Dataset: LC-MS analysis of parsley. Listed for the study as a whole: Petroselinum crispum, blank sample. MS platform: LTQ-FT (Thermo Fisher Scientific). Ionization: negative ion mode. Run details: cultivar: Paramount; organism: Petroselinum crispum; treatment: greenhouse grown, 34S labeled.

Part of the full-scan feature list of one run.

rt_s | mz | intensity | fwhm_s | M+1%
574 | 474.9220 | 2.1e4 | 48 | -
574 | 753.8513 | 1.1e4 | 33 | -
580 | 746.8586 | 4.6e4 | 42 | 62
580 | 744.8583 | 4.1e4 | 42 | -
580 | 745.8600 | 4.0e4 | 42 | -
580 | 614.8996 | 3.3e4 | 42 | -
580 | 616.8999 | 3.2e4 | 42 | 57
580 | 615.9019 | 2.9e4 | 50 | -
580 | 472.9253 | 2.7e4 | 48 | -
580 | 588.9007 | 2.4e4 | 48 | 52
580 | 718.8651 | 1.9e4 | 42 | -
580 | 587.9076 | 1.8e4 | 42 | -
580 | 861.8326 | 1.6e4 | 33 | -
580 | 717.8649 | 1.5e4 | 42 | -
580 | 688.8712 | 1.2e4 | 27 | -
580 | 761.3344 | 1.2e4 | 43 | -
580 | 696.8549 | 1.2e4 | 38 | -
580 | 1105.7750 | 1.1e4 | 38 | -
580 | 754.3433 | 1.1e4 | 31 | -
580 | 812.8373 | 1.1e4 | 32 | -
585 | 501.9212 | 1.3e5 | 48 | -
585 | 630.8775 | 1.2e5 | 48 | 57
585 | 387.9406 | 1.0e5 | 48 | -
585 | 388.9372 | 9.6e4 | 48 | 33
585 | 602.8824 | 7.2e4 | 48 | -
585 | 604.8806 | 6.0e4 | 48 | 45
585 | 603.8838 | 4.7e4 | 48 | -
585 | 876.8154 | 4.2e4 | 48 | 69
585 | 990.7933 | 2.7e4 | 48 | 64
585 | 586.9044 | 2.4e4 | 38 | -
585 | 704.8434 | 2.2e4 | 43 | 71
585 | 862.8080 | 2.2e4 | 43 | -
585 | 818.8257 | 2.0e4 | 25 | -
585 | 762.3333 | 1.9e4 | 43 | 72
585 | 860.8385 | 1.8e4 | 42 | -
585 | 846.8227 | 1.7e4 | 42 | 81
585 | 1250.7104 | 1.5e4 | 37 | -
585 | 473.9262 | 1.5e4 | 42 | -
585 | 1064.7526 | 1.3e4 | 37 | -
585 | 978.7813 | 1.3e4 | 32 | -
585 | 1056.2599 | 1.3e4 | 27 | -
585 | 1234.7333 | 1.2e4 | 27 | -
585 | 556.8764 | 1.1e4 | 42 | -
585 | 994.7673 | 1.0e4 | 37 | -
591 | 760.8349 | 9.3e4 | 48 | 76
591 | 874.8176 | 3.2e4 | 48 | -
591 | 488.9026 | 2.9e4 | 48 | 39
591 | 1005.7727 | 2.9e4 | 37 | -
591 | 1004.7679 | 2.6e4 | 37 | -
591 | 1120.7470 | 2.4e4 | 27 | 84
591 | 1007.7665 | 2.2e4 | 48 | -
591 | 989.7921 | 2.1e4 | 37 | -
591 | 941.7893 | 2.0e4 | 31 | 100
591 | 716.8608 | 1.8e4 | 43 | -
591 | 933.8009 | 1.7e4 | 32 | 78
591 | 1119.7508 | 1.6e4 | 37 | -
591 | 935.7881 | 1.3e4 | 32 | -
591 | 1112.7599 | 1.3e4 | 43 | -
591 | 755.8403 | 1.3e4 | 32 | -
591 | 506.8805 | 1.3e4 | 66 | -
591 | 836.3020 | 1.3e4 | 37 | 89
591 | 943.2828 | 1.0e4 | 42 | 151
591 | 804.8367 | 1.0e4 | 37 | -
596 | 776.8133 | 1.3e5 | 43 | 60
596 | 892.7918 | 5.3e4 | 43 | 49
596 | 891.7948 | 4.8e4 | 43 | -
596 | 890.7930 | 4.7e4 | 43 | -
596 | 158.9787 | 4.7e4 | 55 | -
596 | 520.8917 | 4.6e4 | 48 | 24
596 | 763.8376 | 3.7e4 | 48 | 58
596 | 536.8692 | 3.4e4 | 49 | -
596 | 875.8178 | 3.3e4 | 43 | -
596 | 1022.7485 | 3.2e4 | 37 | -
596 | 1021.7518 | 3.0e4 | 31 | -
596 | 1020.7505 | 2.9e4 | 43 | -
596 | 819.8235 | 2.6e4 | 43 | 55
596 | 748.8129 | 2.4e4 | 43 | -
596 | 884.8015 | 2.1e4 | 31 | 69
596 | 406.9106 | 2.0e4 | 31 | -
596 | 750.8136 | 1.9e4 | 37 | -
596 | 1008.7553 | 1.8e4 | 43 | 67
596 | 877.3121 | 1.7e4 | 32 | 171
596 | 1265.7058 | 1.6e4 | 20 | 91
596 | 777.3119 | 1.6e4 | 20 | -
596 | 422.8862 | 1.6e4 | 44 | -
596 | 940.8069 | 1.5e4 | 37 | -
596 | 1152.7185 | 1.5e4 | 43 | -
596 | 1072.2568 | 1.5e4 | 27 | -
596 | 1128.7385 | 1.5e4 | 25 | -
596 | 878.3042 | 1.4e4 | 37 | -
596 | 754.8457 | 1.3e4 | 42 | -
596 | 1070.7525 | 1.3e4 | 20 | -
596 | 768.8215 | 1.3e4 | 37 | 105
596 | 697.8584 | 1.3e4 | 31 | -
596 | 948.2848 | 1.3e4 | 37 | 156
596 | 891.2914 | 1.2e4 | 25 | -
596 | 713.3336 | 1.2e4 | 31 | -
596 | 1063.2637 | 1.1e4 | 37 | 140
596 | 711.8336 | 1.0e4 | 25 | 127
596 | 813.3283 | 1.0e4 | 31 | -
600 | 618.8585 | 1.3e5 | 48 | 54
600 | 434.8723 | 9.8e4 | 38 | -
600 | 678.8101 | 9.4e4 | 38 | 27
600 | 792.7893 | 9.1e4 | 44 | 47
600 | 634.8316 | 6.5e4 | 37 | 39
600 | 906.7681 | 5.0e4 | 31 | 77
600 | 808.7652 | 4.1e4 | 25 | -
600 | 1006.7753 | 4.0e4 | 43 | -
600 | 174.9563 | 3.6e4 | 55 | -
600 | 732.8371 | 2.6e4 | 48 | 69
600 | 694.7868 | 2.4e4 | 25 | -
600 | 780.8127 | 2.4e4 | 37 | -
600 | 878.7929 | 2.4e4 | 31 | -
600 | 922.7446 | 2.3e4 | 31 | 66
600 | 1136.7321 | 2.3e4 | 37 | 76
600 | 834.8001 | 2.2e4 | 43 | 75
600 | 883.8060 | 2.2e4 | 43 | -
600 | 1036.7269 | 2.2e4 | 31 | -
600 | 622.8545 | 2.2e4 | 48 | -
600 | 1004.7800 | 2.0e4 | 42 | -
600 | 956.7742 | 1.9e4 | 37 | 87
600 | 666.8291 | 1.9e4 | 38 | -
600 | 842.7912 | 1.9e4 | 25 | -
600 | 864.8077 | 1.8e4 | 37 | -
600 | 863.8101 | 1.6e4 | 48 | -
600 | 998.7833 | 1.5e4 | 42 | 83
600 | 505.8882 | 1.3e4 | 22 | -
600 | 1056.7715 | 1.3e4 | 25 | -
600 | 705.3461 | 1.2e4 | 37 | 128
600 | 244.9644 | 1.2e4 | 48 | -
600 | 898.7885 | 1.1e4 | 37 | -
600 | 833.8035 | 1.1e4 | 31 | 119
600 | 276.9531 | 1.1e4 | 48 | -
600 | 720.8051 | 1.1e4 | 25 | -
605 | 564.8304 | 5.8e4 | 32 | -
605 | 552.8424 | 2.0e4 | 55 | -
605 | 825.8086 | 1.1e4 | 43 | 137
644 | 700.7151 | 1.1e5 | 29 | -
644 | 532.7926 | 8.5e4 | 58 | -
644 | 448.8315 | 6.3e4 | 58 | -
644 | 702.7140 | 5.8e4 | 44 | -
644 | 364.8697 | 5.6e4 | 30 | -
650 | 382.8420 | 1.3e5 | 26 | -
650 | 1138.4921 | 1.1e5 | 29 | -
650 | 759.6709 | 1.1e5 | 29 | -
650 | 616.7533 | 1.1e5 | 56 | -
650 | 784.6761 | 1.1e5 | 25 | -
650 | 885.6084 | 1.1e5 | 53 | -
650 | 868.6384 | 9.1e4 | 50 | -
650 | 298.8804 | 7.4e4 | 26 | -
650 | 786.6766 | 6.5e4 | 50 | -
650 | 704.7061 | 1.3e4 | 41 | -
659 | 648.6320 | 1.2e5 | 16 | -
659 | 564.6707 | 1.0e5 | 16 | -
659 | 816.5567 | 9.2e4 | 16 | -
659 | 264.8828 | 3.6e4 | 16 | -
664 | 388.7961 | 1.4e5 | 16 | -
664 | 472.7575 | 1.3e5 | 35 | -
664 | 732.5945 | 1.3e5 | 16 | -
664 | 304.8347 | 1.2e5 | 20 | -
664 | 730.5959 | 8.5e4 | 16 | -
664 | 734.5915 | 6.0e4 | 16 | -
664 | 470.7615 | 4.9e4 | 35 | -
664 | 302.8393 | 4.2e4 | 20 | -
664 | 434.8015 | 1.7e4 | 16 | -
668 | 978.5222 | 9.4e4 | 26 | -
668 | 762.6499 | 2.9e4 | 28 | -
668 | 1099.4738 | 2.0e4 | 30 | -
668 | 1063.5036 | 1.0e4 | 21 | -
671 | 333.0593 | 9.9e4 | 10 | -
671 | 973.5640 | 2.9e4 | 26 | -
671 | 889.5947 | 2.9e4 | 33 | -
674 | 603.0027 | 9.5e4 | 13 | -
674 | 784.6779 | 8.0e4 | 23 | -
674 | 1056.5157 | 7.4e4 | 27 | -
674 | 594.8669 | 6.9e4 | 12 | -
674 | 843.6227 | 6.9e4 | 19 | 80
674 | 870.6372 | 6.1e4 | 44 | -
674 | 510.9058 | 5.9e4 | 12 | -
674 | 259.0226 | 4.8e4 | 12 | -
674 | 954.6017 | 4.7e4 | 15 | -
674 | 618.7524 | 4.4e4 | 58 | -
674 | 280.9085 | 4.1e4 | 61 | -
674 | 762.7846 | 3.5e4 | 15 | -
674 | 551.7688 | 2.1e4 | 24 | -
674 | 467.8074 | 1.4e4 | 22 | -
674 | 844.1304 | 1.2e4 | 22 | -
677 | 717.6871 | 1.3e5 | 27 | -
677 | 633.7294 | 9.6e4 | 27 | -
677 | 759.6600 | 8.7e4 | 12 | -
677 | 675.7047 | 8.7e4 | 24 | 39
677 | 1138.4787 | 8.0e4 | 16 | -
677 | 758.6622 | 6.6e4 | 19 | -
677 | 552.7623 | 5.6e4 | 29 | -
677 | 1140.4751 | 5.3e4 | 19 | 40
677 | 952.6043 | 4.4e4 | 19 | -
677 | 1222.4335 | 4.3e4 | 24 | -
677 | 971.5554 | 4.3e4 | 29 | -
677 | 1036.5558 | 4.0e4 | 15 | -
677 | 534.7913 | 3.2e4 | 15 | -
